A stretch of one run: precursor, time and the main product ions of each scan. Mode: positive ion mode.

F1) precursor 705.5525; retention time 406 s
m/e	height
564.536	100
184.072	53
565.544	22
396.287	19
116.063	18
564.605	17
108.039	15
135.116	15
117.091	15
265.035	14
301.203	14
545.479	14
528.761	13
357.749	13
562.495	13
195.074	13
293.186	13
371.173	12
322.313	12
420.381	12
401.189	12
478.871	12
486.229	12
236.132	12
291.187	12
443.029	12
566.647	12
175.033	12
334.254	12
447.109	12
565.602	12
433.996	11
522.450	11
527.176	11
571.194	11
158.964	11

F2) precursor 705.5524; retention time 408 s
m/e	height
564.536	100
184.073	61
565.546	27
566.544	21
563.489	18
258.178	17
185.085	14
342.294	14
345.168	14
212.131	14
245.201	13
369.220	13
383.208	13
421.348	13
133.081	12
134.074	12
399.292	12
536.510	12
280.294	12
460.554	12
338.275	12
563.424	12
298.295	12
481.188	12
281.193	11
389.306	11
666.363	11
671.747	11
283.970	11
296.304	11
605.543	11
640.989	11
382.850	11
548.157	11
375.264	10
467.173	10

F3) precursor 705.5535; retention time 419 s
m/e	height
564.536	100
184.072	26
565.542	25
390.305	17
324.316	13
95.088	12
393.281	12
298.312	12
307.298	12
566.540	11
403.229	11
104.106	11
215.123	10
214.116	10
329.669	10
481.183	10
363.930	10
564.613	10
164.927	10
165.092	10
567.507	10
563.526	10
470.348	10
564.741	10
129.105	9
300.265	9
438.338	9
587.498	9
142.941	9
445.240	9
323.311	9
131.127	8
338.259	8
363.217	8
515.299	8
547.597	8

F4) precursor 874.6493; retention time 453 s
m/e	height
689.639	100
690.643	46
204.087	23
184.073	23
694.694	22
560.494	19
177.164	17
142.950	16
337.229	14
366.141	13
673.601	13
282.263	13
378.265	13
505.366	13
88.043	12
325.269	12
353.105	12
479.236	12
689.772	12
138.054	11
389.109	11
601.592	11
829.913	11
212.067	11
601.500	11
695.695	11
425.390	11
318.043	11
207.988	10
228.206	10
455.172	10
562.503	10
593.279	10
835.488	10
613.538	10
201.091	10

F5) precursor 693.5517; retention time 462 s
m/e	height
552.532	100
184.073	79
551.519	41
393.252	39
550.514	39
553.538	33
393.300	32
395.248	29
326.303	23
406.817	19
423.332	19
539.219	19
363.250	19
394.307	19
185.075	18
123.122	18
177.000	18
393.154	18
425.272	18
394.167	17
81.064	17
97.091	17
86.098	16
395.198	16
441.310	16
145.069	16
421.273	16
397.223	16
377.266	15
540.295	15
168.084	15
346.235	15
264.266	15
391.251	15
398.366	15
233.227	14

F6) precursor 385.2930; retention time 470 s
m/e	height
385.292	100
324.324	24
185.082	16
326.299	16
111.085	15
96.087	14
180.148	14
117.071	13
121.029	13
187.110	13
117.037	13
183.129	12
263.009	12
109.099	12
135.074	12
254.206	12
135.116	12
319.224	11
264.886	11
251.992	11
323.189	11
351.284	10
191.184	10
123.118	10
151.109	10
219.089	10
332.254	10
193.154	10
231.215	9
347.253	9
181.096	9
184.077	9
215.071	8
217.195	8
285.263	8
345.252	8

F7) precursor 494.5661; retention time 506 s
m/e	height
494.567	100
212.076	7
332.225	6
264.268	6
247.239	6
270.318	6
478.366	6
212.151	6
242.287	6
95.082	5
460.805	5
166.095	5
149.063	5
256.271	5
313.089	5
492.362	5
184.076	5
363.327	4
324.259	4
98.986	4
390.998	4
140.066	4
153.981	4
167.093	4
449.314	4
457.279	4
431.349	4
452.298	4
340.347	4
119.085	4
311.171	4
439.842	4
191.146	4
133.092	4
188.113	4
322.354	4

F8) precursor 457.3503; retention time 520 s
m/e	height
457.351	100
455.504	14
252.267	10
455.243	10
454.126	10
152.112	9
124.084	9
132.104	9
204.170	9
286.316	9
369.239	9
98.094	9
416.124	9
116.106	8
133.081	8
313.282	8
98.988	8
138.029	8
235.192	8
299.942	8
167.021	8
119.085	8
121.065	8
146.107	8
183.130	8
368.139	8
121.100	7
366.672	7
403.333	7
163.144	7
184.067	7
200.123	6
255.174	6
397.007	6
217.119	6
353.352	6

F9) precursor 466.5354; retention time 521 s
m/e	height
466.535	100
196.088	18
196.175	16
95.082	14
121.064	14
163.099	14
375.291	13
422.474	13
423.287	13
307.135	12
267.315	12
178.121	12
184.077	12
119.085	11
195.930	11
343.840	11
240.271	11
122.082	11
135.113	11
268.105	11
411.329	11
270.944	10
364.172	10
312.210	10
403.098	10
140.096	10
319.296	10
251.129	10
264.272	10
464.298	10
193.157	9
243.210	9
271.173	9
156.115	9
383.191	9
421.233	9

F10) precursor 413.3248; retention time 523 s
m/e	height
413.321	100
264.268	21
109.076	19
91.057	15
185.090	14
77.040	14
95.082	14
255.127	14
265.255	13
227.162	13
324.323	12
349.242	12
124.996	12
51.989	11
162.954	11
179.079	11
320.280	11
173.147	10
249.261	10
143.991	9
215.117	9
269.131	9
314.219	9
145.099	9
161.132	9
254.146	9
377.338	9
154.945	9
231.207	9
263.197	9
340.361	9
355.155	8
265.112	8
312.182	8
411.280	8
233.224	8

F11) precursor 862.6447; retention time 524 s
m/e	height
184.073	100
603.537	43
560.506	29
126.054	25
725.555	25
263.239	22
604.538	21
675.619	19
177.114	19
605.556	18
293.300	18
698.648	17
337.346	16
410.946	16
133.090	16
204.083	16
601.509	15
307.023	15
677.640	15
169.194	15
104.069	15
97.107	15
479.536	15
676.627	15
168.067	14
353.299	14
558.438	14
397.240	14
844.638	14
185.104	14
268.278	14
155.009	14
249.189	14
749.500	13
561.507	13
415.265	13

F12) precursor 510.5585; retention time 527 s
m/e	height
510.558	100
508.581	14
492.552	12
134.110	10
186.130	9
282.347	9
135.076	9
254.288	9
305.253	9
408.447	9
142.125	9
195.165	8
333.317	8
425.294	8
203.171	7
286.309	7
432.374	7
97.063	7
285.116	7
204.096	7
256.264	7
252.261	6
258.277	6
436.318	6
268.308	6
358.188	6
395.811	6
109.031	6
214.192	6
493.560	6
207.094	6
255.291	6
429.297	6
149.041	6
269.813	5
283.256	5

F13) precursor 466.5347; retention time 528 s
m/e	height
466.534	100
184.071	13
121.100	11
183.132	11
384.184	11
121.065	10
149.061	10
109.068	10
418.317	9
300.231	8
309.683	8
165.109	8
262.140	7
317.745	7
111.041	7
319.306	7
425.466	7
449.242	7
128.081	7
349.015	7
251.236	7
258.279	7
109.116	6
165.085	6
264.265	6
295.196	6
318.781	6
340.288	6
107.045	6
149.134	6
464.341	6
107.084	6
254.251	5
451.229	5
265.103	5
161.976	5

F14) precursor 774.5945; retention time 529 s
m/e	height
184.074	100
185.075	13
133.083	9
774.588	9
177.113	9
89.061	7
591.539	7
637.550	6
265.163	5
144.916	5
393.217	5
127.152	5
183.121	5
632.566	5
85.103	5
164.929	4
200.162	4
95.088	4
475.176	4
770.610	4
321.926	4
134.087	4
221.138	4
366.140	4
393.296	4
719.596	4
247.235	4
461.334	4
658.611	4
97.100	4
154.843	4
188.118	4
239.166	4
631.571	4
141.161	4
166.069	4

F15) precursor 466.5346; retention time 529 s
m/e	height
466.535	100
243.046	11
404.408	9
167.083	9
359.287	7
173.142	7
271.095	7
145.019	7
270.318	7
242.284	7
199.145	6
86.098	6
135.044	6
348.180	6
319.267	6
198.050	6
233.194	6
296.149	6
127.147	5
171.139	5
242.185	5
204.036	5
215.184	5
184.094	5
464.268	5
123.115	5
184.075	5
214.261	5
464.349	5
299.129	5
355.226	5
450.477	5
363.683	4
393.340	4
156.152	4
312.157	4

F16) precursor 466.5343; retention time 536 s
m/e	height
466.532	100
184.072	14
238.064	11
108.055	11
165.128	10
180.167	10
464.395	9
457.823	8
251.164	8
363.187	8
244.237	7
213.105	7
178.105	7
419.281	7
353.262	6
447.244	6
254.292	6
242.290	6
374.344	6
287.204	5
356.366	5
214.200	5
221.225	5
260.017	5
280.237	5
284.298	5
421.323	5
450.410	5
450.516	4
307.278	4
412.362	4
464.298	4

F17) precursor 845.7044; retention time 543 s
m/e	height
184.074	100
845.706	12
661.613	10
685.655	8
520.502	7
589.517	6
266.278	6
308.232	6
215.266	6
97.100	6
560.507	6
758.767	6
548.340	6
662.626	6
204.081	6
283.285	6
841.507	6
515.325	5
120.852	5
185.079	5
311.216	5
583.572	5
124.995	5
271.241	5
352.287	5
786.595	5
265.274	5
644.612	5
282.283	5
321.950	5
760.219	5
89.059	5
177.113	5
315.284	5
480.545	5
648.633	5

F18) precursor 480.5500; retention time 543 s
m/e	height
480.550	100
86.099	16
121.066	15
136.025	14
124.086	13
365.295	12
164.148	12
257.302	12
95.086	12
242.193	12
324.326	11
302.124	11
462.478	10
165.166	10
277.176	10
458.668	10
229.152	9
351.250	9
256.307	9
284.273	9
343.337	9
438.299	9
173.078	9
258.279	9
375.340	9
464.519	9
466.466	9
380.398	9
212.179	9
253.917	9
431.311	9
173.042	8
173.133	8
421.317	8
254.960	8
437.302	8

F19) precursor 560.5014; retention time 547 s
m/e	height
560.501	100
317.171	5
469.835	5
163.098	5
301.207	4
520.352	4
197.066	4
165.115	4
89.063	4
279.196	4
360.332	4
335.185	3
287.190	3
436.268	3
499.382	3
558.342	3
264.036	3
266.149	3
518.413	3
558.564	3
332.261	3
409.255	3
542.479	3
373.740	3
504.379	3
557.573	3
362.190	3
545.385	3
557.428	3
285.176	3
484.205	3
522.476	3
266.120	2
286.309	2
428.406	2
272.202	2

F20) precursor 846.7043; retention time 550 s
m/e	height
184.073	100
185.076	12
589.528	8
788.624	7
560.504	7
844.633	6
760.580	6
561.500	6
661.607	6
494.556	6
662.621	5
520.499	5
844.529	5
786.608	5
846.694	4
307.188	4
684.662	4
146.981	4
319.171	4
274.078	4
664.628	4
169.204	4
264.266	4
310.160	4
687.645	4
117.089	4
308.179	4
189.082	4
305.215	4
667.649	4
787.586	4
301.296	3
339.215	3
841.130	3
685.647	3
727.097	3

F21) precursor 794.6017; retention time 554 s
m/e	height
184.074	100
606.556	15
185.075	11
605.550	10
494.566	9
186.078	7
653.553	7
124.999	6
790.626	6
735.526	6
654.558	5
739.464	5
794.597	4
607.571	4
582.849	4
609.552	4
510.563	4
77.037	4
347.165	4
433.280	4
611.472	3
791.679	3
551.503	3
259.131	3
371.266	3
467.533	3
226.148	3
299.983	3
399.319	3
601.291	3
431.288	3
81.066	3
207.948	3
656.558	3
166.059	3
237.227	3

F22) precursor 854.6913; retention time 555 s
m/e	height
184.074	100
560.497	24
204.088	22
854.689	17
366.136	14
186.075	13
321.199	13
329.117	11
851.473	11
185.083	11
560.620	11
236.129	11
851.657	11
648.610	10
850.646	10
524.250	10
404.764	10
735.569	10
494.579	10
146.986	9
314.201	9
650.049	9
237.123	9
373.187	9
594.428	9
191.110	9
104.110	9
521.504	9
852.609	9
227.195	8
377.242	8
286.312	8
561.628	8
565.309	8
641.441	8
795.622	8

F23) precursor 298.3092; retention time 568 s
m/e	height
298.309	100
102.089	39
118.961	15
294.127	15
88.073	15
130.073	15
130.854	15
259.129	15
104.071	14
143.083	13
242.119	13
116.103	13
98.094	12
256.114	12
145.119	12
226.255	11
119.080	11
254.123	11
281.205	11
213.113	10
174.055	10
241.115	10
249.961	9
241.223	9
81.068	9
253.848	7
186.016	6
196.096	5

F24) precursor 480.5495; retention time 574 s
m/e	height
480.551	100
254.283	23
464.520	16
76.026	13
167.139	10
84.077	10
428.093	10
111.116	9
310.358	9
230.247	9
171.123	9
190.168	9
389.352	9
114.071	8
256.273	8
201.130	8
363.330	8
431.381	8
465.527	8
159.137	8
163.111	8
283.322	8
417.369	8
181.157	8
195.120	8
282.327	8
376.261	8
166.113	8
177.164	8
186.225	8
269.258	8
330.282	8
381.333	8
431.282	8
221.129	7
270.309	7

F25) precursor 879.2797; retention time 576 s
m/e	height
184.074	100
471.107	82
473.103	59
472.104	48
284.000	25
116.052	17
185.080	16
760.603	16
789.634	14
111.122	14
99.115	13
171.136	13
373.871	13
482.518	13
305.979	12
877.668	12
177.114	12
341.268	12
521.522	12
255.225	11
580.250	11
268.004	11
817.622	11
313.293	11
876.692	11
227.205	10
228.208	10
734.566	10
133.083	10
314.120	10
340.365	10
219.101	10
301.217	10
377.257	10
474.105	10
617.505	10

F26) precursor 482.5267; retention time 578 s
m/e	height
480.550	100
482.525	93
184.066	32
257.259	31
144.134	24
141.095	23
439.313	23
111.076	22
125.067	22
282.283	21
95.086	19
237.113	19
341.300	19
100.071	19
272.297	19
437.148	19
102.069	18
230.255	18
303.231	18
340.295	18
377.341	17
401.343	17
147.118	16
240.269	16
362.179	16
480.376	16
385.377	16
89.111	16
256.261	16
273.140	16
293.279	16
295.171	16
401.295	16
464.503	16
467.291	16
228.271	15

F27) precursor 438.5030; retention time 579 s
m/e	height
438.503	100
267.142	13
93.071	12
155.142	12
85.101	11
226.255	10
240.237	10
193.093	10
215.274	10
109.101	10
119.086	10
121.071	10
242.277	10
130.159	10
163.012	10
296.176	10
107.049	9
193.121	9
220.066	9
189.171	9
213.200	9
434.172	9
322.749	9
423.446	9
421.248	8
126.076	8
160.026	8
215.254	8
186.971	8
180.003	8
267.291	8
268.791	8
313.341	8
354.281	8
241.238	7
237.220	7

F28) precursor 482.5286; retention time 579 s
m/e	height
480.548	100
482.525	77
254.286	57
230.243	25
333.298	23
295.267	17
134.096	16
334.035	16
255.287	16
285.226	14
124.095	14
121.062	14
214.767	14
228.232	14
85.099	13
193.162	13
270.306	13
213.240	13
256.263	12
436.321	12
206.105	12
335.307	12
227.257	12
246.045	11
258.164	11
389.273	11
199.063	11
480.367	10
218.192	10
226.264	10
293.180	10
436.470	10
480.672	10
481.013	10
193.194	9
464.518	9

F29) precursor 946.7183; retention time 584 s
m/e	height
604.604	100
264.270	78
602.587	75
605.607	46
184.076	34
586.587	29
603.592	27
584.585	23
928.701	21
756.557	21
265.270	19
810.592	18
585.570	15
266.987	15
574.590	15
405.332	14
758.556	14
606.608	14
184.207	14
145.059	14
357.338	14
220.017	13
585.626	13
930.738	13
227.192	13
573.495	13
383.246	13
494.561	13
623.639	13
913.733	12
326.719	12
767.668	12
361.287	12
438.496	12
718.552	12
603.530	12

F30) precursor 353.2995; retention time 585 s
m/e	height
184.073	100
264.270	51
124.999	17
265.272	10
185.075	9
335.294	9
86.094	8
263.232	7
95.087	7
97.104	6
81.071	6
207.177	6
311.318	6
97.067	5
147.085	5
148.084	5
122.106	5
139.150	5
245.048	5
83.050	5
209.196	5
290.285	5
127.109	5
254.213	5
186.083	5
131.072	5
230.135	4
271.163	4
101.042	4
109.103	4
120.065	4
189.114	4
236.235	4
231.122	4
259.203	4
113.075	4

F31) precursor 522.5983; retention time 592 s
m/e	height
522.598	100
268.300	20
520.581	20
264.267	18
282.273	15
270.284	13
283.255	12
506.521	10
253.280	8
480.515	8
517.947	8
227.147	8
305.308	8
97.103	8
184.071	8
99.089	8
506.560	8
180.172	7
284.143	7
116.071	7
223.204	7
118.086	7
266.282	7
453.317	7
256.269	7
431.411	7
95.088	7
226.261	7
265.276	7
124.084	7
208.209	6
217.157	6
329.207	6
190.160	6
199.168	6
377.207	6

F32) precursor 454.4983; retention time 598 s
m/e	height
454.495	100
226.255	17
282.313	13
311.104	12
103.118	12
286.302	12
135.044	11
95.088	11
105.073	11
240.233	11
297.101	10
114.090	10
201.097	10
212.236	10
231.249	10
140.066	10
109.100	9
156.122	9
275.950	9
377.341	9
437.401	9
230.258	9
437.491	9
101.066	9
193.085	9
228.100	9
283.323	9
97.100	8
195.126	8
202.217	8
347.335	8
96.079	8
417.251	8
241.177	8
324.799	8
452.508	8

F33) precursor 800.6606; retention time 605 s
m/e	height
184.074	100
264.268	36
602.585	29
620.597	26
782.648	16
603.588	16
621.601	15
604.600	11
185.077	10
590.588	10
265.271	10
591.589	9
661.610	8
783.651	8
282.277	7
622.605	7
798.539	7
247.239	6
186.075	6
356.353	5
784.657	5
662.612	5
164.012	5
338.346	5
252.269	4
623.608	4
283.294	4
605.600	4
248.251	3
657.584	3
798.622	3
466.539	3
739.466	3
663.573	3
357.354	3
267.305	3

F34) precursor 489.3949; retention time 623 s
m/e	height
487.409	100
487.450	82
161.132	79
149.134	73
446.374	68
167.100	63
308.984	61
445.186	60
111.114	58
191.179	58
487.366	58
129.069	57
305.228	56
333.280	56
201.862	55
270.242	54
167.952	52
291.232	52
307.180	52
443.376	52
487.294	52
209.152	51
184.110	50
487.492	50
137.094	49
403.273	49
415.257	49
237.996	47
304.101	47
444.423	46
271.243	45
452.395	45
67.070	44
416.363	44
430.310	43
486.518	43

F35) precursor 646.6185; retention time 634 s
m/e	height
264.268	100
282.278	33
646.624	22
265.271	22
423.201	19
603.514	18
371.292	15
593.540	14
643.329	14
317.206	14
441.283	13
567.303	13
643.645	13
50.990	13
321.213	13
536.578	13
322.143	12
427.251	12
266.275	12
607.496	12
149.133	12
335.191	12
144.065	12
286.251	12
377.326	12
611.540	12
632.623	12
176.981	11
347.257	11
531.584	11
619.494	11
206.194	11
398.227	11
419.366	11
95.082	11
149.068	11

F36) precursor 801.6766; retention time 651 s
m/e	height
184.074	100
264.270	40
602.584	15
801.669	14
265.269	13
603.581	13
185.075	13
620.604	12
267.176	11
308.293	11
661.615	11
252.268	10
387.292	10
186.093	9
797.513	9
590.596	8
798.534	8
622.612	7
101.058	7
783.658	7
784.641	7
243.158	7
366.399	7
621.602	7
101.931	7
341.342	7
482.563	7
799.651	6
782.654	6
604.333	6
667.493	6
351.222	6
461.365	5
602.721	5
121.067	5
253.313	5

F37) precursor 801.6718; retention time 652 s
m/e	height
184.074	100
264.269	26
602.579	22
265.271	17
661.608	14
620.601	14
662.611	12
252.267	10
313.293	8
356.355	8
119.087	7
164.008	7
299.993	6
184.113	5
308.268	5
620.718	5
714.454	5
132.108	5
320.351	5
151.816	5
799.480	5
115.071	5
199.173	5
253.272	5
264.316	5
282.297	5
162.954	5
603.686	5
798.992	5
186.098	5
199.218	5
365.170	5
109.098	5
296.108	5
387.276	5
604.589	5

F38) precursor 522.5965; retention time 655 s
m/e	height
522.595	100
480.519	15
520.587	12
322.350	8
481.519	8
272.294	7
278.290	7
381.328	7
283.323	7
101.073	7
519.513	7
520.537	6
252.269	6
462.398	6
519.415	6
187.151	5
125.067	5
222.151	5
136.120	5
382.340	5
148.087	5
216.148	5
364.153	5
479.416	5
270.280	5
286.307	5
338.885	5
383.798	5
130.087	5
422.302	5
483.575	5
261.130	5
320.319	5
123.085	5
483.527	5
169.134	5

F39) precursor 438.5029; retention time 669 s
m/e	height
438.501	100
101.069	14
198.181	9
173.170	8
107.086	8
200.198	8
111.118	7
114.094	7
119.054	7
249.261	7
109.101	7
263.977	7
284.760	7
103.102	7
121.051	6
242.237	6
95.086	6
242.279	6
261.262	6
309.298	6
177.124	6
214.250	6
124.884	6
367.163	6
157.120	5
280.123	5
212.240	5
273.144	5
211.217	5
291.203	5
313.764	5
436.392	5
186.203	5
219.103	5
236.208	5
281.896	5

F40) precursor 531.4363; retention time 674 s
m/e	height
529.454	100
277.295	75
270.316	74
528.540	74
264.261	73
529.542	62
484.471	59
402.355	56
140.119	55
494.529	55
342.156	53
121.064	52
188.150	52
264.310	51
122.094	50
490.382	49
284.297	48
125.091	48
137.056	48
279.285	48
401.366	48
482.508	48
154.124	46
193.123	45
280.349	45
191.112	44
348.354	44
219.138	43
105.071	42
264.197	42
335.297	42
269.842	41
344.329	41
390.364	41
467.308	41
270.286	40

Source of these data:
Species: Homo sapiens sputum microbiota with fermented food microbes
Instrument: maXis
Material: cystic fibrosis sputum
Treatment: co-culture with fermented food FF12
Project: CF Sputum vs. Food
Tags: sputum
Accession: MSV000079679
